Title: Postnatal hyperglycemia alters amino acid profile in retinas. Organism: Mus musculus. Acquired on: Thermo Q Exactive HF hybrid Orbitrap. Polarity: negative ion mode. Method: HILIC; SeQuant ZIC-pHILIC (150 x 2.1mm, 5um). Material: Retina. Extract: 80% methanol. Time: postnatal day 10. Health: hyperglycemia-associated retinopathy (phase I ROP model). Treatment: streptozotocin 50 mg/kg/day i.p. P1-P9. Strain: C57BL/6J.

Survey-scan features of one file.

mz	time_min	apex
482.010	13.59	4.1e4
363.048	13.59	2.9e4
289.104	13.59	2.3e4
91.039	13.59	2.2e4
176.019	13.59	2.0e4
180.521	13.62	1.6e5
536.069	13.62	3.9e4
393.008	13.62	2.9e4
558.005	13.62	2.0e4
384.033	13.64	6.4e4
282.962	13.64	2.7e4
94.963	13.64	2.2e4
381.985	13.64	2.0e4
387.092	13.66	2.8e4
94.997	13.66	2.1e4
80.964	13.68	5.8e4
262.963	13.68	2.7e4
105.018	13.68	2.5e4
742.069	13.71	3.8e4
332.110	13.71	2.9e4
356.999	13.73	8.5e4
254.991	13.73	5.3e4
309.506	13.73	2.2e4
96.959	13.76	1.0e5
378.981	13.76	1.9e4
511.105	13.78	6.6e4
93.018	13.78	3.6e4
461.027	13.80	1.2e5
443.016	13.80	6.5e4
194.905	13.80	1.9e4
563.114	13.83	1.1e5
302.987	13.83	6.0e4
521.019	13.83	3.3e4
403.008	13.83	3.0e4
94.963	13.83	2.4e4
347.047	13.83	2.0e4
128.034	13.85	1.4e5
151.539	13.85	7.5e4
96.008	13.85	5.7e4
304.081	13.85	5.2e4
350.103	13.85	3.6e4
302.010	13.85	3.2e4
121.518	13.85	1.9e4
459.066	13.87	1.7e5
325.065	13.87	1.4e5
137.039	13.87	1.3e5
154.974	13.87	5.8e4
545.103	13.87	4.2e4
513.121	13.87	3.9e4
318.094	13.87	3.7e4
200.056	13.87	2.8e4
579.180	13.87	2.4e4
226.035	13.87	2.4e4
479.038	13.87	2.3e4
244.046	13.87	2.0e4
121.040	13.87	1.9e4
129.042	13.87	1.9e4
241.011	13.90	1.6e5
373.065	13.90	1.4e5
429.087	13.90	1.0e5
297.070	13.90	7.0e4
495.111	13.90	6.3e4
80.964	13.90	6.2e4
423.042	13.90	6.1e4
302.989	13.90	5.2e4
303.181	13.90	4.4e4
96.951	13.90	3.6e4
395.047	13.90	2.9e4
212.036	13.90	2.4e4
94.963	13.90	2.0e4
445.024	13.90	1.9e4
523.058	13.92	6.1e4
152.985	13.96	2.1e4
402.011	13.99	1.4e5
332.021	13.99	5.8e4
447.063	13.99	3.3e4
349.054	13.99	2.1e4
261.073	14.01	5.3e4
380.015	14.01	1.8e4
241.059	14.03	1.6e5
665.215	14.03	4.4e4
118.997	14.08	1.2e5
230.996	14.10	1.6e5
271.057	14.10	7.8e4
387.045	14.10	6.7e4
149.008	14.10	6.4e4
336.887	14.10	4.0e4
294.029	14.10	3.7e4
259.013	14.10	1.8e4
535.085	14.12	1.9e5
247.057	14.12	1.0e5
152.926	14.12	2.1e4
220.899	14.12	2.1e4
260.892	14.15	3.9e4
234.913	14.15	1.8e4
158.943	14.17	1.1e5
252.924	14.17	6.6e4
316.034	14.17	6.1e4
238.910	14.17	4.9e4
224.915	14.17	4.7e4
